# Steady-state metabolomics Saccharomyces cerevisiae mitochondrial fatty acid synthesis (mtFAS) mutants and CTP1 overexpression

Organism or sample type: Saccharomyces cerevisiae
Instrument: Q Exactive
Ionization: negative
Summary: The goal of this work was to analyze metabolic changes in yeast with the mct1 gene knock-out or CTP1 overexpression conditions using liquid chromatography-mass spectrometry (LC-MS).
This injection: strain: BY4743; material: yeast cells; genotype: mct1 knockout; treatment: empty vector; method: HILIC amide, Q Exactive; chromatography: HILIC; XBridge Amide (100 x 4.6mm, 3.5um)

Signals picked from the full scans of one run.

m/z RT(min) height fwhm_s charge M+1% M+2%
88.043 11.27 9.2e6 6 - - -
106.041 11.27 3.6e6 2 - - -
274.961 11.28 7.5e6 13 1 11 -
113.025 11.28 4.1e6 3 - - -
231.955 11.28 2.1e6 17 - - -
157.026 11.29 4.2e6 13 - - -
132.039 11.30 1.6e6 6 - - -
387.023 11.31 1.4e6 8 - - -
373.061 11.32 2.0e6 9 - - -
132.026 11.32 7.6e6 3 - - -
386.025 11.32 1.6e6 8 - - -
383.114 11.33 2.4e6 11 - - -
389.133 11.34 3.1e6 12 - - -
177.040 11.34 2.6e6 12 - - -
176.034 11.34 1.5e6 12 - - -
307.115 11.36 4.6e6 22 - - -
432.139 11.36 2.0e6 8 - - -
128.040 11.36 1.7e6 3 - - -
106.041 11.37 1.8e6 1 - - -
302.101 11.39 2.9e6 8 1 12 -
243.083 11.39 2.0e6 8 1 20 -
113.025 11.40 3.7e6 6 - - -
128.040 11.40 1.9e6 6 - - -
175.042 11.40 2.3e6 6 - - -
565.201 11.40 1.9e6 7 1 24 -
316.116 11.41 7.6e6 10 - - -
367.046 11.41 2.6e6 21 - - -
260.077 11.41 1.9e6 11 - - -
217.083 11.41 3.5e6 22 - - -
175.042 11.41 2.3e6 5 - - -
114.056 11.41 1.5e6 1 - - -
365.051 11.42 6.5e6 22 - - -
299.101 11.43 3.2e6 10 1 16 -
408.024 11.43 1.3e6 8 - - -
106.041 11.43 2.5e6 1 - - -
160.062 11.43 2.4e6 10 - - -
272.077 11.43 2.1e6 12 1 13 -
114.056 11.43 1.5e6 4 - - -
113.025 11.43 3.8e6 1 - - -
201.060 11.43 1.7e6 12 - - -
